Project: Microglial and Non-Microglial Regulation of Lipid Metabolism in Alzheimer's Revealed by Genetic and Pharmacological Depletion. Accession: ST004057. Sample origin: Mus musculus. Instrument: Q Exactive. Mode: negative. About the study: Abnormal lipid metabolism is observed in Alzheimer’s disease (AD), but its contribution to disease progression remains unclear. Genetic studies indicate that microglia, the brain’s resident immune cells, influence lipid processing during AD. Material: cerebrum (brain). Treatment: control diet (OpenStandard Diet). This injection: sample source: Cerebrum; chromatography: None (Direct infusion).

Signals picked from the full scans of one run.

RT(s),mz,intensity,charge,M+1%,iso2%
40,641.460,8.7e3,-,-,-
40,560.298,8.7e3,-,-,-
40,731.522,8.6e3,-,-,-
40,575.232,8.3e3,-,-,-
40,825.452,8.3e3,-,-,-
40,602.507,8.1e3,-,-,-
42,613.090,2.0e4,-,-,-
42,612.097,1.6e4,-,-,-
42,621.122,1.6e4,-,-,-
42,710.444,8.0e3,-,-,-
42,896.978,6.6e3,-,-,-
44,719.467,5.4e4,1,29,-
44,726.541,4.4e4,1,47,-
44,710.372,3.9e4,-,-,-
44,816.529,3.7e4,-,-,-
44,711.364,3.5e4,-,-,-
44,600.510,3.5e4,-,-,-
44,778.557,3.5e4,1,47,-
44,681.441,3.3e4,-,-,-
44,840.528,3.1e4,-,-,-
44,834.618,3.1e4,1,55,-
44,812.540,2.7e4,-,-,-
44,722.511,2.7e4,1,57,-
44,844.560,2.5e4,-,-,-
44,860.635,2.4e4,-,-,-
44,773.551,2.1e4,-,-,-
44,586.494,2.0e4,-,-,-
44,832.604,1.9e4,1,59,-
44,587.305,1.9e4,-,-,-
44,613.393,1.9e4,-,-,-
44,705.454,1.9e4,-,-,-
44,751.000,1.6e4,-,-,-
44,721.500,1.5e4,-,-,-
44,569.403,1.5e4,-,-,-
44,633.323,1.5e4,-,-,-
44,749.407,1.4e4,-,-,-
44,825.452,1.2e4,-,-,-
44,786.390,1.2e4,-,-,-
44,809.429,1.1e4,-,-,-
44,673.552,1.1e4,-,-,-
44,874.955,1.1e4,-,-,-
44,865.563,1.1e4,-,-,-
44,581.512,1.0e4,-,-,-
44,854.588,1.0e4,-,-,-
44,908.942,9.8e3,-,-,-
44,986.930,9.0e3,-,-,-
44,691.455,8.8e3,-,-,-
44,940.946,8.7e3,-,-,-
44,559.470,7.8e3,-,-,-
44,602.251,7.8e3,-,-,-
44,975.779,4.9e4,1,49,-
44,822.576,3.7e4,1,44,33
44,574.313,3.6e4,-,-,-
44,722.451,3.4e4,1,36,-
44,817.577,3.2e4,-,-,-
44,679.358,3.2e4,-,-,-
44,670.459,3.1e4,-,-,-
44,764.522,3.0e4,1,63,-
44,738.503,2.9e4,-,-,-
44,844.640,2.8e4,-,-,-
44,810.942,2.8e4,-,-,-
44,879.498,2.7e4,-,-,-
44,742.536,2.5e4,-,-,-
44,631.382,2.5e4,-,-,-
44,688.480,2.4e4,-,-,-
44,728.558,2.4e4,-,-,-
44,655.440,2.4e4,1,35,-
44,795.441,2.4e4,1,53,-
44,661.427,2.4e4,-,-,-
44,765.565,2.3e4,-,-,-
44,778.573,2.2e4,-,-,-
44,984.812,2.2e4,-,-,-
44,862.651,2.2e4,-,-,-
44,754.572,2.2e4,-,-,-
44,700.525,2.2e4,-,-,-
44,716.520,2.1e4,-,-,-
44,749.530,2.0e4,-,-,-
44,740.382,1.9e4,-,-,-
44,575.442,1.9e4,-,-,-
44,609.286,1.9e4,-,-,-
44,826.513,1.8e4,-,-,-
44,721.518,1.7e4,-,-,-
44,649.277,1.6e4,-,-,-
44,868.559,1.6e4,-,-,-
44,802.512,1.5e4,-,-,-
44,659.383,1.5e4,-,-,-
44,866.502,1.3e4,-,-,-
44,647.429,1.3e4,-,-,-
44,579.409,1.2e4,-,-,-
44,588.678,1.2e4,-,-,-
44,888.479,1.1e4,-,-,-
44,630.265,1.1e4,-,-,-
44,942.943,1.0e4,-,-,-
44,598.706,8.0e3,-,-,-
44,674.375,7.5e3,-,-,-
45,826.557,1.5e4,-,-,-
45,846.525,1.4e4,-,-,-
45,736.438,1.2e4,-,-,-
45,836.576,1.1e4,-,-,-
45,724.264,8.1e3,-,-,-
47,820.510,5.4e4,-,-,-
47,904.615,5.3e4,1,45,-
47,878.600,5.2e4,1,52,-
47,878.494,4.9e4,-,-,-
47,906.631,4.9e4,-,-,-
47,892.926,4.3e4,-,-,-
47,816.573,4.3e4,-,-,-
47,806.494,3.9e4,-,-,-
47,859.521,3.7e4,-,-,-
47,737.491,3.6e4,2,68,-
47,862.605,3.5e4,1,49,-
47,863.562,3.4e4,1,54,-
47,758.931,3.2e4,-,-,-
47,833.550,3.1e4,1,49,-
47,886.603,2.8e4,1,50,-
47,805.519,2.7e4,-,-,-
47,769.500,2.6e4,1,49,-
47,676.946,2.6e4,-,-,-
47,809.934,2.6e4,-,-,-
47,724.483,2.6e4,2,83,-
47,840.562,2.5e4,-,-,-
47,814.558,2.5e4,1,60,-
47,802.557,2.4e4,1,46,-
47,806.543,2.4e4,-,-,-
47,975.918,2.4e4,-,-,-
47,760.985,2.4e4,2,103,-
47,726.499,2.3e4,2,59,-
47,735.476,2.3e4,2,99,-
47,723.494,2.3e4,-,-,-
47,632.327,2.3e4,-,-,-
47,741.378,2.2e4,-,-,-
47,809.515,2.2e4,-,-,-
47,758.531,2.2e4,-,-,-
47,643.552,2.1e4,-,-,-
47,571.346,2.0e4,-,-,-
47,641.946,2.0e4,-,-,-
47,739.000,2.0e4,2,82,-
47,809.550,1.9e4,-,-,-
47,860.589,1.9e4,-,-,-
47,747.977,1.9e4,2,138,-
47,641.424,1.8e4,-,-,-
47,918.831,1.8e4,-,-,-
47,813.546,1.8e4,-,-,-
47,750.934,1.7e4,-,-,-
47,697.487,1.7e4,-,-,-
47,892.530,1.7e4,-,-,-
47,796.511,1.7e4,-,-,-
47,574.378,1.6e4,-,-,-
47,710.949,1.6e4,-,-,-
47,842.588,1.6e4,-,-,-
47,876.427,1.5e4,-,-,-
47,594.238,1.5e4,-,-,-
47,556.302,1.5e4,-,-,-
47,730.544,1.5e4,-,-,-
47,691.943,1.4e4,-,-,-
47,598.494,1.4e4,-,-,-
47,772.483,1.4e4,2,127,-
47,678.402,1.4e4,-,-,-
47,760.484,1.4e4,-,-,-
47,822.524,1.3e4,-,-,-
47,798.534,1.3e4,-,-,-
47,685.486,1.3e4,-,-,-
47,961.936,1.3e4,-,-,-
47,850.927,1.3e4,-,-,-
47,741.940,1.2e4,-,-,-
47,613.278,1.2e4,-,-,-
47,553.274,1.2e4,-,-,-
47,627.409,1.2e4,-,-,-
47,854.494,1.1e4,-,-,-
47,976.421,1.0e4,-,-,-
47,577.453,1.0e4,-,-,-
47,805.470,1.0e4,-,-,-
47,733.289,9.8e3,-,-,-
47,771.529,9.7e3,-,-,-
47,681.354,9.7e3,-,-,-
47,642.477,9.6e3,-,-,-
47,627.430,9.5e3,-,-,-
47,608.950,1.5e4,-,-,-
47,602.409,1.3e4,-,-,-
47,551.953,1.1e4,-,-,-
48,909.926,5.3e3,-,-,-
48,573.289,5.2e3,-,-,-
49,597.435,4.8e3,-,-,-
49,684.473,4.8e3,-,-,-
49,959.420,6.6e3,-,-,-
51,779.575,1.6e4,-,-,-
51,729.560,1.5e4,-,-,-
51,740.940,8.9e3,-,-,-
51,824.958,8.8e3,-,-,-
51,856.508,8.0e3,-,-,-
51,842.524,7.6e3,-,-,-
54,942.805,4.2e4,1,47,29
54,796.540,4.2e4,1,32,-
54,772.525,3.7e4,-,-,-
54,983.809,3.3e4,-,-,-
54,744.552,2.3e4,1,40,-
54,832.604,2.1e4,-,-,-
54,743.438,1.8e4,-,-,-
54,886.603,1.8e4,-,-,-
54,661.544,1.7e4,-,-,-
